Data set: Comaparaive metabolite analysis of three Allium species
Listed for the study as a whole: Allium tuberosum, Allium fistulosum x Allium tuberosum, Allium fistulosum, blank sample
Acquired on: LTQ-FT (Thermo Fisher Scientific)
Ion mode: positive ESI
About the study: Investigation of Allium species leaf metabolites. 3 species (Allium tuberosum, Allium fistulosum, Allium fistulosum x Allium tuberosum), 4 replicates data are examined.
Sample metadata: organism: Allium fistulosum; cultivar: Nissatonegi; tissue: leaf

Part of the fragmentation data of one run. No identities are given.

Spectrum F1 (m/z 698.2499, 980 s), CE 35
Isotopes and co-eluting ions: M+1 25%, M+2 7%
	271.209 / 12
	325.072 / 100
	458.391 / 11
	482.851 / 25
	486.070 / 34
	486.904 / 23
	492.437 / 20
	500.138 / 12
	549.557 / 12
	554.508 / 16
	577.086 / 21
	636.295 / 23
	670.358 / 19
	680.277 / 13

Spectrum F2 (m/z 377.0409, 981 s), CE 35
	308.062 / 38
	308.996 / 100

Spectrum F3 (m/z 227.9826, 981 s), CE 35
	116.145 / 6
	130.145 / 7
	156.010 / 7
	165.064 / 6
	166.153 / 8
	171.182 / 4
	181.917 / 14
	183.943 / 7
	187.074 / 100
	200.129 / 5
	205.029 / 9
	209.200 / 15
	210.151 / 23
	211.175 / 8

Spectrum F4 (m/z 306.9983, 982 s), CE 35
	265.874 / 100
	283.493 / 6

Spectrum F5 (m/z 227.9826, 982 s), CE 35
	88.123 / 4
	156.137 / 2
	165.191 / 3
	166.151 / 5
	182.112 / 10
	184.048 / 2
	187.033 / 100
	199.884 / 4
	207.143 / 4
	209.016 / 7
	210.093 / 12
	211.017 / 3
	220.017 / 5

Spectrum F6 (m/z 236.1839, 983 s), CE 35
	86.155 / 60
	87.138 / 33
	151.204 / 9
	166.108 / 100
	221.161 / 4

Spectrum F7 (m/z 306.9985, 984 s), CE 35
	265.843 / 100

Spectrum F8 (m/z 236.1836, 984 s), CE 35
	86.098 / 61
	151.188 / 7
	166.086 / 100
	221.179 / 4

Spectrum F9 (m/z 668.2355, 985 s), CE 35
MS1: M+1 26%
	325.055 / 82
	428.970 / 12
	430.861 / 9
	475.380 / 23
	486.521 / 68
	505.913 / 12
	542.126 / 10
	558.675 / 48
	559.550 / 100
	584.240 / 10
	600.506 / 17
	626.153 / 11
	653.100 / 39
	654.090 / 18

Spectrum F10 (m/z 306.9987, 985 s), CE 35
	265.887 / 100
	283.512 / 7

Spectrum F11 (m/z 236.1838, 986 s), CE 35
	86.123 / 66
	151.164 / 8
	166.082 / 100
	221.248 / 3

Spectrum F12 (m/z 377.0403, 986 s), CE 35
	307.977 / 32
	308.951 / 100

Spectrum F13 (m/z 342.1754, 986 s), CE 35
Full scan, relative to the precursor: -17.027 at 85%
	117.103 / 24
	162.920 / 100
	180.077 / 3
	226.273 / 3
	274.058 / 8
	296.193 / 3
	323.213 / 5
	324.113 / 35
	324.911 / 82
	326.101 / 4
	327.109 / 3

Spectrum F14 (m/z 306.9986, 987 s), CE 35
	261.196 / 3
	265.848 / 100

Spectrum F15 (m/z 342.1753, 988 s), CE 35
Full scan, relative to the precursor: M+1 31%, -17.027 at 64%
	117.129 / 18
	163.039 / 72
	274.052 / 16
	295.901 / 5
	301.051 / 3
	324.762 / 100
	326.067 / 9
	326.953 / 6

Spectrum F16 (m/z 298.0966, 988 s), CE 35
	136.085 / 100
	163.132 / 6
	282.198 / 3

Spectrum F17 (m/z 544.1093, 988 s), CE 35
	234.033 / 26
	261.989 / 16
	279.896 / 100
	309.752 / 11
	378.182 / 9
	381.969 / 16
	395.934 / 9
	399.752 / 23
	463.066 / 14
	487.214 / 22
	498.141 / 12
	526.536 / 8
	528.257 / 13
	529.065 / 16

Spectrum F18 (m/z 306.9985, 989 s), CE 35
	265.889 / 100

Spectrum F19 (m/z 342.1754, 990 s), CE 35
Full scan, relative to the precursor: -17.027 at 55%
	117.082 / 18
	162.921 / 94
	180.150 / 5
	274.087 / 19
	296.077 / 9
	298.199 / 2
	300.881 / 5
	313.971 / 2
	323.692 / 16
	324.656 / 100
	325.993 / 14
	327.049 / 13
	333.215 / 3

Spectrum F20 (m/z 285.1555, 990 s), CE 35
	117.120 / 33
	118.159 / 10
	123.163 / 7
	145.047 / 87
	202.219 / 12
	239.041 / 6
	243.073 / 8
	253.164 / 6
	255.174 / 12
	262.149 / 9
	267.146 / 15
	268.968 / 9
	276.197 / 100
	276.919 / 6

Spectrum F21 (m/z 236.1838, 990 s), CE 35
	151.099 / 11
	166.103 / 100
	221.214 / 3

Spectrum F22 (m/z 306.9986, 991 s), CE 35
	265.869 / 100

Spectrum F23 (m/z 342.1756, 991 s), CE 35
	117.116 / 27
	162.939 / 100
	177.013 / 7
	274.069 / 67
	295.999 / 29
	310.018 / 7
	313.283 / 6
	314.143 / 9
	318.985 / 6
	324.005 / 67
	324.867 / 82
	326.032 / 48
	326.983 / 32
	328.192 / 8

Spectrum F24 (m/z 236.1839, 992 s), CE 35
	151.073 / 9
	166.088 / 100
	221.181 / 2

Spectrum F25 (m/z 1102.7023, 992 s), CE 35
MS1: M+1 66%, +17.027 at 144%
	485.684 / 18
	486.311 / 16
	607.324 / 9
	608.263 / 12
	647.130 / 18
	648.392 / 35
	665.267 / 73
	666.305 / 100
	746.286 / 6
	892.398 / 8
	893.302 / 16
	971.558 / 6
	1044.412 / 39
	1084.613 / 51

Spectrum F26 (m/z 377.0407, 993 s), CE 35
	307.950 / 31
	308.928 / 100

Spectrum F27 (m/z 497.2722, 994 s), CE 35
	337.204 / 16
	364.406 / 19
	365.108 / 85
	382.153 / 32
	479.288 / 100
	480.124 / 11

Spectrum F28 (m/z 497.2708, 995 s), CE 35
	337.194 / 16
	364.405 / 19
	365.126 / 80
	382.212 / 32
	479.309 / 100
	480.177 / 9

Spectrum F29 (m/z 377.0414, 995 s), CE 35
	307.964 / 30
	308.937 / 100

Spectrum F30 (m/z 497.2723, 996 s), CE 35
	337.184 / 16
	364.408 / 18
	365.102 / 84
	382.222 / 32
	479.260 / 100
	480.122 / 9

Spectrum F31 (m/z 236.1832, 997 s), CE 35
	86.112 / 60
	151.160 / 9
	166.073 / 100
	221.136 / 4

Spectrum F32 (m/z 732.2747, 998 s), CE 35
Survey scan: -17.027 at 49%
	219.043 / 14
	310.975 / 8
	323.055 / 6
	325.077 / 16
	337.250 / 11
	343.153 / 14
	355.160 / 54
	372.789 / 100
	588.102 / 11
	601.907 / 7
	658.423 / 10
	665.644 / 14
	695.394 / 9
	696.222 / 11

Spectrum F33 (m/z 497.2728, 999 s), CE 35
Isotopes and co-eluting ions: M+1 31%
	337.290 / 16
	364.974 / 100
	382.129 / 28
	479.284 / 93
	480.211 / 9

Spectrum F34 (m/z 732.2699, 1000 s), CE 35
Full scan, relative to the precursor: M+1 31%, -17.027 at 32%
	219.063 / 10
	248.917 / 10
	293.316 / 4
	307.172 / 5
	309.157 / 5
	323.010 / 6
	337.183 / 7
	343.265 / 18
	355.252 / 53
	372.922 / 100
	517.014 / 5
	552.647 / 8
	678.627 / 6
	696.513 / 9

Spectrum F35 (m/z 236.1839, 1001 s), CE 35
	86.113 / 57
	151.159 / 7
	166.139 / 100
	221.181 / 4

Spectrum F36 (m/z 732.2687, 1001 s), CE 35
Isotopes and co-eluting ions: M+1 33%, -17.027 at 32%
	219.154 / 6
	249.029 / 6
	311.032 / 7
	323.246 / 10
	325.269 / 9
	337.275 / 6
	343.132 / 17
	355.065 / 59
	372.855 / 100
	611.273 / 6
	654.913 / 8
	666.510 / 11
	695.666 / 6
	696.454 / 11

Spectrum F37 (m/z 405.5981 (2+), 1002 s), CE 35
	225.173 / 3
	274.106 / 4
	291.293 / 5
	315.043 / 4
	333.824 / 4
	359.103 / 10
	363.853 / 100
	364.924 / 7
	368.859 / 4
	381.675 / 29
	387.038 / 46
	387.879 / 5
	388.888 / 6
	390.271 / 7

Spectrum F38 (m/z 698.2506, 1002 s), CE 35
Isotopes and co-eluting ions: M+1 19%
	226.032 / 6
	271.104 / 5
	315.141 / 7
	324.287 / 5
	325.002 / 100
	403.432 / 5
	486.727 / 52
	497.291 / 25
	556.046 / 5
	576.244 / 6
	607.214 / 5
	615.470 / 7
	679.480 / 10
	680.423 / 14

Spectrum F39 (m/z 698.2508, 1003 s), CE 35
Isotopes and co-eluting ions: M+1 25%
	288.925 / 7
	324.401 / 17
	325.026 / 100
	486.508 / 60
	497.260 / 46
	498.231 / 15
	500.573 / 7
	625.750 / 8
	654.096 / 6
	661.815 / 5
	678.958 / 20
	680.184 / 7
	680.893 / 11
	690.073 / 8

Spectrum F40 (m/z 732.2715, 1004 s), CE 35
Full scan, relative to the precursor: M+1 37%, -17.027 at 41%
	277.113 / 7
	293.137 / 10
	323.154 / 9
	325.126 / 7
	337.235 / 6
	343.046 / 22
	355.130 / 37
	372.875 / 100
	522.995 / 6
	570.832 / 5
	639.062 / 6
	678.855 / 5
	696.137 / 7
	714.025 / 14

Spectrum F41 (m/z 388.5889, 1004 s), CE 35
	298.199 / 12
	340.020 / 11
	340.966 / 15
	351.880 / 70
	353.005 / 12
	355.003 / 73
	356.046 / 15
	356.966 / 41
	357.870 / 7
	369.813 / 100
	370.974 / 23
	372.057 / 22
	372.967 / 96
	374.005 / 18

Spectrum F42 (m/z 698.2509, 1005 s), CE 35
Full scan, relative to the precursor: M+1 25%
	225.856 / 9
	289.050 / 10
	324.944 / 100
	440.152 / 7
	486.542 / 41
	487.251 / 7
	497.308 / 34
	498.186 / 7
	564.960 / 7
	608.001 / 7
	640.248 / 7
	679.362 / 10
	680.400 / 9
	682.799 / 6

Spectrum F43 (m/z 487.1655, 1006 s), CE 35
	324.927 / 18
	399.095 / 13
	400.287 / 7
	406.239 / 19
	426.131 / 10
	440.346 / 7
	445.877 / 9
	454.961 / 8
	455.914 / 35
	456.789 / 25
	469.020 / 14
	471.750 / 100
	472.893 / 39
	478.405 / 8

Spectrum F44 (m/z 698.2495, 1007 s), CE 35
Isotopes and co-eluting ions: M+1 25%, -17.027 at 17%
	226.121 / 9
	271.300 / 13
	324.964 / 100
	426.293 / 12
	448.424 / 12
	486.141 / 22
	486.917 / 30
	497.268 / 29
	498.266 / 13
	615.970 / 8
	663.066 / 12
	679.477 / 10
	680.344 / 9
	681.485 / 8

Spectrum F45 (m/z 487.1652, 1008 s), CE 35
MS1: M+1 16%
	265.124 / 7
	325.049 / 7
	399.111 / 17
	406.203 / 10
	425.953 / 14
	440.928 / 10
	455.171 / 8
	455.879 / 22
	456.876 / 27
	468.924 / 12
	471.164 / 15
	471.866 / 100
	472.976 / 28
	477.910 / 9

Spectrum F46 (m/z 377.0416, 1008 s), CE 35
	308.052 / 43
	308.953 / 100
	361.008 / 2

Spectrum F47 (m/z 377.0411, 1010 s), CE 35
	308.002 / 34
	309.063 / 100

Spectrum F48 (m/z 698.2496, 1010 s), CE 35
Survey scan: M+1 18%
	226.028 / 24
	325.022 / 100
	445.147 / 35
	480.525 / 37
	487.217 / 22
	489.453 / 31
	497.065 / 49
	551.096 / 25
	600.855 / 23
	603.093 / 28
	662.232 / 29
	679.480 / 43
	680.263 / 28
	681.544 / 25

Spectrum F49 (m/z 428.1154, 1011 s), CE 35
	202.032 / 3
	219.120 / 38
	249.092 / 5
	299.030 / 100
	339.040 / 7
	348.103 / 8
	353.074 / 8
	396.169 / 3

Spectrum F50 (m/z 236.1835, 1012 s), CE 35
	86.103 / 59
	151.142 / 8
	166.112 / 100
	221.076 / 5

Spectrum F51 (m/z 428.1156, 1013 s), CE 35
	219.088 / 37
	249.170 / 3
	299.107 / 100
	339.089 / 7
	348.111 / 9
	353.122 / 6
	396.044 / 3
	410.105 / 2

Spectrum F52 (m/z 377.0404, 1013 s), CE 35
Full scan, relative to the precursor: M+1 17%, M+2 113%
	308.032 / 34
	308.979 / 100

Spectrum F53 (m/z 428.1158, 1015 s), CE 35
	202.125 / 3
	219.104 / 40
	249.144 / 6
	299.014 / 100
	339.013 / 8
	348.048 / 8
	353.166 / 7

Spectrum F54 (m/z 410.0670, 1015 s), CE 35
	159.107 / 3
	230.917 / 13
	247.982 / 100
	289.956 / 3
	374.138 / 2
	392.010 / 11

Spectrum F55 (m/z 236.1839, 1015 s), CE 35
	86.100 / 70
	87.081 / 40
	151.076 / 9
	166.095 / 100
	220.998 / 4

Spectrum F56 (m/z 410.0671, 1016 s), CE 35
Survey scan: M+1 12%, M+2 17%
	159.002 / 4
	230.912 / 12
	247.941 / 100
	290.099 / 2
	374.084 / 3
	392.070 / 10

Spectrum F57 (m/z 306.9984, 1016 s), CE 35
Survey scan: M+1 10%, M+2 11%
	215.139 / 11
	243.167 / 27
	262.204 / 2
	265.848 / 100

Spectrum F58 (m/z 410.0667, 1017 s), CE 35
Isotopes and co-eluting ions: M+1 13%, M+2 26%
	159.088 / 3
	230.940 / 13
	248.017 / 100
	374.092 / 2
	392.017 / 9

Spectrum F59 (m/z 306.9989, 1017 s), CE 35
	215.149 / 17
	243.249 / 35
	262.141 / 3
	265.877 / 100

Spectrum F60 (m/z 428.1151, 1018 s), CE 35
	202.138 / 3
	219.122 / 37
	249.087 / 5
	299.000 / 100
	339.073 / 6
	348.171 / 9
	353.054 / 6
	411.921 / 2

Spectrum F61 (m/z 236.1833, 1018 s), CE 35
	151.096 / 9
	166.122 / 100
	221.120 / 3

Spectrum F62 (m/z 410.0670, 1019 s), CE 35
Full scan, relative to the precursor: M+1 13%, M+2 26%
	159.044 / 3
	230.981 / 13
	247.995 / 100
	290.073 / 3
	374.040 / 3
	392.054 / 9

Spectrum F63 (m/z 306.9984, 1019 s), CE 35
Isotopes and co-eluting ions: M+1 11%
	215.164 / 17
	243.211 / 32
	262.167 / 3
	265.867 / 100

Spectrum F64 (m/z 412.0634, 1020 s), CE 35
	160.988 / 2
	233.005 / 10
	248.012 / 5
	249.994 / 100
	292.042 / 3
	343.991 / 4
	375.966 / 4
	393.360 / 2
	394.171 / 12
	396.985 / 2

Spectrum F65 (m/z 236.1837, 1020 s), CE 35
	87.117 / 34
	151.137 / 11
	166.114 / 100
	221.153 / 4

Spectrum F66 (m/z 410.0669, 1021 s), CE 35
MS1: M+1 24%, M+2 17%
	159.003 / 3
	231.010 / 12
	247.994 / 100
	289.979 / 3
	374.108 / 3
	392.069 / 10

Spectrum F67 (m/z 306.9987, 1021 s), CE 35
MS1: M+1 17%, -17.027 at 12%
	215.203 / 14
	243.210 / 26
	262.128 / 2
	265.869 / 100

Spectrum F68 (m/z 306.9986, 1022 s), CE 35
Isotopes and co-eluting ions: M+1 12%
	215.194 / 10
	243.184 / 15
	265.832 / 100

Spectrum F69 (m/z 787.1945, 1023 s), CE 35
	287.036 / 32
	448.999 / 2
	463.101 / 100
	624.335 / 9
	625.075 / 24
	769.324 / 2
	770.520 / 2

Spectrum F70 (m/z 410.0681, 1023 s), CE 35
	159.002 / 3
	230.988 / 15
	248.034 / 100
	273.168 / 2
	274.169 / 3
	275.180 / 5
	290.009 / 4
	341.941 / 12
	368.202 / 2
	374.076 / 8
	391.216 / 4
	392.108 / 26
	394.965 / 5
	395.733 / 4

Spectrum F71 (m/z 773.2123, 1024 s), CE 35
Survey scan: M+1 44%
	287.125 / 82
	431.132 / 3
	449.129 / 100
	610.918 / 53

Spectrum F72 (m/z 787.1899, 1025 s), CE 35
	287.177 / 48
	463.049 / 100
	523.187 / 2
	576.245 / 3
	624.849 / 28
	638.153 / 2
	664.706 / 3
	764.446 / 4
	772.196 / 2

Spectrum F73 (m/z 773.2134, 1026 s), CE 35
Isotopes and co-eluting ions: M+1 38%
	287.153 / 63
	329.166 / 2
	431.150 / 2
	449.032 / 100
	610.396 / 3
	611.019 / 38

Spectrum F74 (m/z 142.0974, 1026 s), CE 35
	98.036 / 100
	114.043 / 8

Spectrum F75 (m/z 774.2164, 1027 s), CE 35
	287.054 / 66
	288.133 / 18
	329.192 / 3
	431.211 / 2
	449.067 / 100
	450.085 / 31
	610.935 / 43
	612.013 / 16

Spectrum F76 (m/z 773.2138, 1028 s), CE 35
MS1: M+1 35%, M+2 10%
	287.087 / 73
	329.180 / 2
	449.015 / 100
	610.862 / 44

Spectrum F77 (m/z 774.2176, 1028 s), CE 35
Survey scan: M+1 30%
	287.078 / 71
	288.161 / 11
	329.246 / 2
	448.992 / 100
	450.054 / 19
	610.902 / 49
	612.040 / 11

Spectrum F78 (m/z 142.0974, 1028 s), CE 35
	98.003 / 100
	114.052 / 8

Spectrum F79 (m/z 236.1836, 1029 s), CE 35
	86.120 / 68
	87.122 / 32
	151.086 / 9
	166.083 / 100
	221.049 / 3

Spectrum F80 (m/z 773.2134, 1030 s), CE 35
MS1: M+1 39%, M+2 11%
	287.049 / 75
	449.060 / 100
	610.915 / 44

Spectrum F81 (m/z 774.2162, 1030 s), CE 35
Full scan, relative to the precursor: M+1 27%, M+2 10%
	287.125 / 68
	288.149 / 10
	449.020 / 100
	450.006 / 20
	610.990 / 54
	612.107 / 10

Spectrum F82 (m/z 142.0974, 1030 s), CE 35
	97.981 / 100
	113.957 / 8

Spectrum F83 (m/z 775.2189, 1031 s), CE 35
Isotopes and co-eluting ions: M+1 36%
	287.097 / 59
	288.216 / 38
	289.185 / 27
	342.188 / 4
	449.093 / 48
	450.018 / 79
	451.078 / 100
	610.942 / 13
	611.789 / 7
	613.055 / 48
	640.570 / 6
	654.916 / 4
	732.847 / 5
	756.993 / 5

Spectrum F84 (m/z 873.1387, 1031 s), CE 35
	372.248 / 15
	441.361 / 15
	624.873 / 58
	628.357 / 34
	710.916 / 38
	743.025 / 53
	746.660 / 100
	775.524 / 53
	808.784 / 45
	828.250 / 78
	828.902 / 32
	855.114 / 48

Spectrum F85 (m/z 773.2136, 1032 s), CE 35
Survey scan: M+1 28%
	287.068 / 63
	329.143 / 3
	449.064 / 100
	610.924 / 49

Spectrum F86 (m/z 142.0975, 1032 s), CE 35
	98.023 / 100
	113.960 / 7

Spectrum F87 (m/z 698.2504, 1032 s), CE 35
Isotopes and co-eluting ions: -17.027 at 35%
	324.709 / 46
	415.272 / 36
	425.521 / 65
	462.505 / 92
	487.081 / 86
	535.985 / 38
	581.636 / 83
	590.235 / 87
	650.037 / 97
	651.556 / 41
	668.191 / 33
	680.302 / 88
	681.295 / 100
	684.928 / 50

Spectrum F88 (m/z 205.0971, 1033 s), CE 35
	188.086 / 100

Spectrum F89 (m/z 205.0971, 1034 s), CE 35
	188.110 / 100

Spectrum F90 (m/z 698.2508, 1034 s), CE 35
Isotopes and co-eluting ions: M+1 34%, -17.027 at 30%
	352.760 / 32
	471.029 / 33
	486.762 / 91
	492.505 / 31
	535.217 / 26
	536.022 / 28
	583.536 / 36
	601.023 / 25
	653.808 / 100
	661.889 / 33
	680.429 / 40
	681.467 / 74
	683.103 / 29
	689.029 / 69

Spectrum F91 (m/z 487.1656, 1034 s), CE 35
	265.018 / 11
	325.003 / 19
	395.012 / 10
	396.288 / 11
	397.027 / 22
	399.168 / 18
	413.075 / 8
	426.999 / 9
	455.948 / 34
	456.972 / 42
	469.044 / 17
	470.438 / 10
	471.807 / 100
	472.940 / 38
